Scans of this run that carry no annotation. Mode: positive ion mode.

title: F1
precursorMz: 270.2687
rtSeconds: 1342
mz: [253.217, 235.215, 252.254, 233.198, 234.193, 157.155, 150.118, 214.166]
intensity: [100, 48, 11, 7, 6, 2, 2, 2]

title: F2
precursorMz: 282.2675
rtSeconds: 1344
mz: [265.228, 264.244, 247.220, 246.226, 245.253, 263.273, 198.162, 128.012, 156.114, 184.188, 222.281, 170.185, 166.146, 165.118, 142.143, 180.124, 163.102]
intensity: [100, 63, 44, 27, 4, 3, 3, 2, 2, 2, 2, 2, 2, 2, 2, 2, 2]

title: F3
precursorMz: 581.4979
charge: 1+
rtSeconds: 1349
mz: [563.499, 564.526, 522.347, 521.284, 497.010, 493.780, 545.433, 525.360, 523.369, 461.420, 507.345, 505.360, 524.277, 500.253, 546.405, 495.651, 449.466, 337.307, 375.291, 526.410, 573.724, 302.335, 520.193, 377.444, 572.692, 314.327, 239.190, 451.126, 422.272, 389.383, 336.281, 433.337, 453.167, 436.043, 479.669, 355.344]
intensity: [100, 51, 37, 34, 24, 17, 14, 14, 13, 13, 11, 11, 11, 10, 10, 9, 9, 8, 8, 8, 8, 8, 7, 7, 7, 6, 6, 6, 6, 6, 6, 6, 6, 6, 5, 5]

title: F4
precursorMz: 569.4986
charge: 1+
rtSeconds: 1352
mz: [483.374, 551.400, 465.299, 485.200, 509.391, 553.523, 552.361, 511.394, 302.337, 560.246, 560.995, 512.076, 488.304, 510.583, 484.245, 526.333, 525.323, 533.323, 472.499, 213.061, 523.598, 497.708, 290.099, 452.252, 506.851, 487.271, 322.235, 283.268, 367.454, 527.065, 371.218, 547.493, 410.389, 294.848, 338.903, 464.247]
intensity: [100, 95, 63, 52, 49, 48, 47, 37, 35, 33, 31, 30, 27, 20, 18, 18, 16, 15, 14, 13, 12, 11, 11, 11, 11, 11, 11, 11, 10, 10, 10, 10, 10, 10, 10, 9]

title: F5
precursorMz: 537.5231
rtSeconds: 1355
mz: [269.204, 268.202, 270.207, 520.236, 519.574, 252.229, 521.148, 504.224, 477.357, 452.158, 281.083, 505.243, 251.230, 234.218]
intensity: [100, 50, 49, 14, 13, 6, 5, 4, 4, 3, 3, 2, 2, 2]

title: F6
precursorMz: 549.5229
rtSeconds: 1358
mz: [281.333, 531.411, 280.247, 269.287, 489.360, 532.458, 268.222, 270.333, 264.286, 464.216, 541.149, 490.380, 462.424, 246.257, 465.182, 419.294, 537.665, 492.313, 263.274, 503.555, 461.471, 253.240, 377.358, 233.237, 394.186, 486.299, 475.435, 449.188, 467.348, 513.484, 470.430, 446.769, 533.234, 505.297, 417.282, 431.389]
intensity: [100, 43, 40, 27, 27, 26, 25, 17, 13, 13, 12, 11, 9, 8, 8, 7, 6, 6, 5, 5, 5, 5, 5, 5, 5, 5, 4, 4, 4, 4, 4, 4, 4, 4, 4, 3]

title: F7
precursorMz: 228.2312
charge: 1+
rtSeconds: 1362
mz: [210.138, 128.109, 211.228, 102.045, 186.061, 88.107, 168.061, 193.180, 170.056, 200.143, 114.051, 192.178, 125.968, 140.035, 165.122, 128.954, 183.998, 209.084, 172.219, 130.005, 152.141, 186.975, 73.950, 125.026, 182.076, 123.143, 97.136, 71.086, 153.039, 58.035, 109.049, 107.116, 124.114, 183.150, 135.028, 137.058]
intensity: [100, 73, 70, 44, 32, 29, 23, 19, 19, 16, 11, 11, 11, 11, 10, 10, 10, 9, 9, 8, 8, 8, 7, 7, 6, 6, 5, 5, 5, 5, 5, 4, 4, 4, 4, 3]

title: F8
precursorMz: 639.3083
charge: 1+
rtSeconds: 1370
mz: [583.247, 527.185, 582.245, 639.310, 526.182, 394.089, 395.090, 393.086, 338.026, 337.023, 471.124]
intensity: [100, 29, 21, 16, 14, 7, 6, 4, 3, 2, 2]

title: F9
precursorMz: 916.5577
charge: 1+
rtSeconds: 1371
mz: [581.241, 637.303, 525.179, 393.086, 337.024, 829.570, 309.281, 783.813]
intensity: [100, 28, 25, 6, 3, 3, 2, 2]

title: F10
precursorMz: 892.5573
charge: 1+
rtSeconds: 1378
mz: [581.242, 637.304, 525.179, 256.263, 393.086]
intensity: [100, 34, 22, 13, 6]

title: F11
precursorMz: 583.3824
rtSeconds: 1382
mz: [527.185, 219.174, 526.183, 395.091, 394.089, 471.123, 393.086, 338.027, 339.028, 470.120, 337.023, 163.111]
intensity: [100, 84, 24, 16, 14, 10, 6, 6, 6, 5, 5, 2]

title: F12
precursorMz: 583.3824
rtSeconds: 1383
mz: [527.199, 219.102, 526.287, 525.219]
intensity: [100, 51, 32, 3]

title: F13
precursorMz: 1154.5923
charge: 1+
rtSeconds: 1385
mz: [1138.696, 1120.564, 1044.672, 988.697, 1026.631, 1138.085, 419.310, 704.377, 854.368, 1043.665, 759.597, 742.338, 1025.857, 703.395, 834.301, 760.555, 741.481, 420.393, 569.383, 1013.695, 1004.466, 610.333, 836.627, 570.441, 519.458, 987.682, 1119.760, 875.393, 475.322, 552.317, 1070.877, 986.505, 285.235, 1121.211, 1014.625, 476.382]
intensity: [100, 64, 48, 29, 25, 22, 19, 18, 16, 15, 15, 15, 14, 13, 12, 10, 9, 8, 7, 6, 6, 6, 6, 6, 5, 5, 5, 5, 4, 4, 4, 4, 4, 4, 3, 3]

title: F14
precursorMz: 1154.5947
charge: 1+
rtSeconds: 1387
mz: [1137.683, 1119.545, 1043.559, 759.538, 703.444, 987.620, 1025.621, 741.436, 419.251, 853.631, 609.456, 325.240, 1003.548, 285.209, 475.443, 1136.807, 569.434, 985.600, 893.638, 833.451, 551.402, 457.374, 611.534, 549.453, 983.595, 835.672, 647.452, 931.707, 701.406, 1112.155, 986.444, 1107.602, 635.615, 304.960, 873.569, 1081.893]
intensity: [100, 44, 40, 26, 23, 22, 22, 20, 18, 14, 12, 11, 10, 8, 7, 7, 7, 6, 5, 5, 5, 5, 4, 4, 4, 4, 4, 4, 3, 3, 3, 3, 2, 2, 2, 2]

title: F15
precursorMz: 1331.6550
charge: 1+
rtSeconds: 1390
mz: [1295.472, 1013.863, 1278.004, 1012.562, 1228.468, 694.863, 1269.811, 1246.624, 962.790, 1125.333, 1273.691, 947.457, 695.566, 490.506, 1201.868, 1131.162, 1086.220, 1258.070, 1245.872, 1272.107, 717.377, 605.554, 659.679, 1313.156, 1250.241, 961.762, 1247.520, 1110.868, 561.422, 1287.359, 284.229, 450.304, 1268.150]
intensity: [100, 84, 56, 55, 52, 41, 40, 39, 34, 32, 27, 26, 24, 21, 21, 20, 18, 18, 18, 18, 17, 17, 16, 16, 15, 15, 14, 11, 10, 9, 8, 8, 5]

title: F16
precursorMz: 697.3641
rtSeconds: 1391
mz: [581.241, 637.304, 659.286, 525.185, 577.517, 599.493, 660.291, 340.250, 524.435, 624.865]
intensity: [100, 77, 18, 8, 5, 4, 4, 2, 2, 2]

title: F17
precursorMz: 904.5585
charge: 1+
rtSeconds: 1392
mz: [581.241, 637.304, 525.178, 393.085, 268.263]
intensity: [100, 30, 22, 6, 3]

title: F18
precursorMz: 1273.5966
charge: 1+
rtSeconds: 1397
mz: [581.241, 525.178, 637.298, 695.335, 393.088, 1212.133, 642.530, 889.966, 337.271, 330.995, 827.881, 234.079, 266.764, 738.700, 425.269, 663.998, 97.868, 273.832, 205.920, 169.930, 103.124, 90.906]
intensity: [100, 31, 27, 10, 9, 9, 8, 8, 7, 7, 7, 7, 7, 7, 7, 7, 7, 7, 7, 7, 7, 6]

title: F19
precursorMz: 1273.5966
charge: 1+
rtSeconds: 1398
mz: [637.349, 581.262, 525.197, 469.108]
intensity: [100, 37, 14, 2]

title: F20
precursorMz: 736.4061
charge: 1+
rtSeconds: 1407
mz: [719.609, 718.107, 718.827, 651.454, 692.497, 727.999, 481.315, 660.663, 700.626, 637.439, 652.120, 648.581, 732.208, 710.505, 676.380, 668.408, 678.177, 184.104, 328.967, 630.684, 328.173, 616.382, 675.606, 703.773, 726.961, 662.478, 645.371, 622.774, 489.381, 494.301, 517.448, 482.352, 704.489, 713.460, 422.204, 352.160]
intensity: [100, 72, 58, 53, 53, 50, 50, 42, 36, 35, 34, 34, 31, 30, 30, 30, 30, 29, 29, 28, 27, 26, 26, 26, 25, 23, 23, 21, 20, 20, 20, 20, 19, 19, 19, 18]

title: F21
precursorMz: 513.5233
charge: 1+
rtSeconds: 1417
mz: [257.238, 258.227, 256.239]
intensity: [100, 53, 50]

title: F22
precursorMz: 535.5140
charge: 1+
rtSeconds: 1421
mz: [280.181, 279.174, 278.173, 517.370, 519.156, 256.227, 281.046, 263.169, 518.425, 503.177, 475.299, 245.195, 476.353, 499.455, 407.872]
intensity: [100, 49, 23, 16, 15, 15, 8, 7, 7, 7, 5, 3, 3, 2, 2]

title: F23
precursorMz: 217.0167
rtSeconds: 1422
mz: [157.073, 199.051, 154.980, 173.033, 175.033, 175.924, 161.149, 115.092, 111.039, 133.107, 189.211, 200.162, 135.083, 129.070, 159.121, 160.108, 123.014, 114.053, 198.255, 147.037]
intensity: [100, 59, 53, 46, 19, 14, 11, 10, 10, 7, 7, 6, 6, 5, 5, 5, 5, 4, 3, 2]

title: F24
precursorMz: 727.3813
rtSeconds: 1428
mz: [669.330, 613.267, 727.375, 389.208, 627.557, 177.019, 275.331, 717.621, 233.973]
intensity: [100, 31, 27, 5, 5, 5, 5, 5, 5]

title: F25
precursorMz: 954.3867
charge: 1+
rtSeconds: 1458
mz: [383.111, 149.023, 235.096, 401.122, 199.075, 469.184, 937.361, 217.085, 851.289, 617.201, 303.158, 703.273, 297.039, 433.165, 537.246, 747.492, 285.148, 451.173, 167.033, 253.106]
intensity: [100, 86, 85, 55, 43, 42, 40, 29, 24, 22, 12, 10, 7, 7, 5, 4, 4, 3, 3, 2]

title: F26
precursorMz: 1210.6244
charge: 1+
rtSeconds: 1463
mz: [1175.732, 1193.586, 1157.733, 1025.620, 327.316, 741.459, 1081.667, 1043.610, 475.227, 759.519, 325.246, 419.328, 609.432, 815.701, 625.421, 1145.673, 285.155, 457.344, 1163.792, 1168.452, 1099.648, 889.643, 493.162, 797.533, 931.711, 891.362, 589.456, 909.615, 1041.496, 853.557, 623.371, 949.649, 701.401, 1063.673, 697.019, 569.326]
intensity: [100, 85, 64, 35, 33, 32, 28, 28, 27, 26, 22, 20, 19, 15, 15, 14, 14, 12, 11, 11, 11, 10, 10, 10, 9, 8, 8, 8, 8, 8, 7, 6, 6, 6, 6, 6]

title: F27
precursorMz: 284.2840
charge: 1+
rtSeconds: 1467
mz: [266.246, 248.250, 267.231, 249.204, 213.185, 199.169, 247.291, 164.116, 227.227, 150.139, 185.165, 178.126, 157.101, 171.125, 192.222, 136.090]
intensity: [100, 59, 14, 8, 3, 3, 3, 3, 3, 3, 2, 2, 2, 2, 2, 2]

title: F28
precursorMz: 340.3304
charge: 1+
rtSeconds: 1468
mz: [128.953, 267.267, 172.005, 312.325, 324.986, 186.022, 109.101, 324.190, 200.038, 234.917, 298.309, 280.301, 320.155, 141.048, 176.000, 109.040, 107.099]
intensity: [100, 43, 28, 23, 16, 15, 14, 14, 10, 10, 10, 9, 7, 7, 6, 6, 6]

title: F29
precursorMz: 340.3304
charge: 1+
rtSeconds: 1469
mz: [322.287, 312.328, 267.234, 323.259, 280.145, 298.199, 281.239, 291.305, 239.159, 209.029, 284.101, 263.134, 265.270, 283.103, 240.115, 200.011, 324.935, 241.270, 185.957, 171.939, 278.206, 266.116, 227.987, 177.043, 256.165, 299.031, 252.241, 123.029, 137.002, 330.788, 304.369, 212.092, 125.097, 210.102, 242.071, 268.116]
intensity: [100, 75, 63, 54, 34, 29, 23, 17, 17, 15, 14, 13, 11, 11, 11, 11, 11, 10, 10, 10, 9, 9, 9, 9, 9, 9, 9, 9, 8, 8, 8, 7, 7, 7, 7, 7]

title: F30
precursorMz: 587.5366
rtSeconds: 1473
mz: [569.405, 306.300, 570.431, 282.304, 289.153, 527.554, 453.757, 489.362, 425.211, 528.704, 485.308, 446.704, 471.335, 578.677, 195.018, 265.331, 229.241, 397.204, 313.229, 455.660, 545.230, 529.550, 445.996, 304.897, 324.263, 307.283, 499.259, 495.271, 473.313, 551.503, 440.325, 552.365, 367.349, 526.877, 457.308, 571.537]
intensity: [100, 78, 72, 44, 25, 24, 23, 23, 23, 20, 18, 17, 17, 16, 15, 15, 15, 14, 14, 14, 13, 13, 13, 13, 13, 12, 12, 12, 12, 12, 12, 11, 11, 11, 11, 10]

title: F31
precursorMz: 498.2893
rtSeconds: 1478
mz: [216.958, 480.423, 304.346, 481.365, 479.432, 438.343, 358.288, 436.450, 365.143]
intensity: [100, 21, 9, 6, 5, 4, 3, 3, 2]

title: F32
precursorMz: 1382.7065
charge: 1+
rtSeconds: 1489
mz: [987.529, 1271.620, 703.416, 1137.584, 419.281, 853.517, 1365.418, 569.363, 609.370, 893.525, 988.186, 1177.672]
intensity: [100, 91, 47, 22, 18, 15, 14, 8, 6, 5, 3, 3]

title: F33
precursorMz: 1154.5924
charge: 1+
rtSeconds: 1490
mz: [1137.531, 1141.211, 1146.009, 625.564, 285.075, 1134.982, 780.664, 998.679, 557.434, 988.876, 419.223, 1069.577, 1079.574, 1014.928, 1006.373, 1003.686, 798.359, 1067.609, 903.011, 1023.361, 855.497, 337.240]
intensity: [100, 10, 9, 5, 5, 5, 4, 4, 3, 3, 3, 3, 3, 3, 2, 2, 2, 2, 2, 2, 2, 2]

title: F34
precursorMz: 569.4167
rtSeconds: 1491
mz: [288.292, 551.323, 509.405, 325.230, 285.231, 552.424, 429.064, 439.249, 327.245, 135.059, 286.270, 283.308, 508.416, 495.427, 481.373, 533.417, 510.610, 284.267, 465.425, 287.206, 483.843, 505.153, 492.766, 381.260, 265.199, 437.386, 397.102, 457.390, 344.305, 482.309, 538.404, 313.313, 467.446, 331.329, 427.841, 259.228]
intensity: [100, 43, 24, 21, 21, 20, 15, 9, 9, 8, 8, 7, 7, 7, 6, 6, 6, 5, 5, 5, 5, 5, 5, 5, 5, 4, 4, 4, 4, 4, 4, 3, 3, 3, 3, 3]

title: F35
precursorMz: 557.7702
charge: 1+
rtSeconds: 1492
mz: [540.433, 539.411, 411.380, 483.340, 497.286, 549.044, 495.297, 541.420, 425.262, 311.235, 498.395, 469.316, 283.107, 512.992, 416.700, 299.147, 516.155, 418.237, 522.490, 342.971, 371.255, 496.315, 195.021, 351.067, 197.135, 437.401, 467.322, 297.134, 313.229, 353.149, 428.369, 417.366, 515.323, 511.534, 284.140, 499.265]
intensity: [100, 77, 58, 38, 37, 25, 22, 22, 20, 20, 19, 19, 18, 17, 16, 16, 14, 13, 12, 12, 11, 11, 11, 11, 10, 10, 10, 9, 9, 9, 9, 9, 9, 9, 9, 8]

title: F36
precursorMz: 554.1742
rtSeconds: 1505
mz: [537.457, 536.419, 283.289, 535.661, 371.123, 369.393, 284.330, 271.314, 282.234, 519.192]
intensity: [100, 32, 7, 7, 7, 6, 5, 4, 3, 3]

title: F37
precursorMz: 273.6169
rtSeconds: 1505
mz: [196.112, 116.968, 193.968, 255.079, 229.780]
intensity: [100, 34, 27, 24, 21]

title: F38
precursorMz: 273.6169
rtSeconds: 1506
mz: [257.199, 255.225, 256.257, 216.234, 227.144, 231.138, 169.200, 239.143, 215.208, 201.190, 214.122, 241.280, 111.087, 245.186, 230.259, 213.169, 147.995, 176.127, 172.949, 177.130, 124.083, 143.084, 161.192, 180.902, 109.118, 147.189, 264.311, 157.080, 187.116, 155.098, 136.970, 199.173, 194.178, 93.094, 246.242, 170.089]
intensity: [100, 58, 42, 20, 16, 15, 15, 14, 13, 12, 12, 10, 10, 9, 8, 8, 7, 7, 7, 7, 6, 6, 6, 6, 6, 5, 5, 5, 5, 4, 4, 4, 4, 4, 4, 3]

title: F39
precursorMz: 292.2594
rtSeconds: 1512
mz: [274.276, 275.234, 222.240, 232.222, 207.253, 250.148, 264.115, 235.182, 236.102, 257.210, 131.048, 239.227, 191.208, 208.775, 177.067, 248.271, 123.032, 164.140, 251.005, 178.124, 187.156, 176.048, 181.222, 214.240, 233.212, 283.859, 247.257, 275.938, 229.221, 234.265, 138.140, 135.107, 122.094, 124.158, 197.030, 185.037]
intensity: [100, 79, 24, 23, 21, 21, 17, 14, 14, 14, 13, 10, 10, 10, 9, 9, 8, 8, 8, 8, 8, 6, 6, 6, 6, 6, 6, 6, 5, 5, 5, 5, 5, 4, 4, 4]

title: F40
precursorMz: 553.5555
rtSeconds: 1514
mz: [283.287, 284.293, 271.294, 282.290, 270.301, 272.291, 535.483, 248.262, 266.238, 267.229, 536.360, 335.239]
intensity: [100, 57, 55, 51, 30, 27, 5, 3, 3, 3, 2, 2]

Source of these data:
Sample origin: Homo sapiens
MS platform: LTQ Orbitrap Velos
Preparation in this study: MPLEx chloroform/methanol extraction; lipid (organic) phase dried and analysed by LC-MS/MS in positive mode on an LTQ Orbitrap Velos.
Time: 7 hours
Method: lipidomics, positive mode
Material: Calu-3 2B4 cells
Treatment: MERS-CoV expressing RFP infection
Project: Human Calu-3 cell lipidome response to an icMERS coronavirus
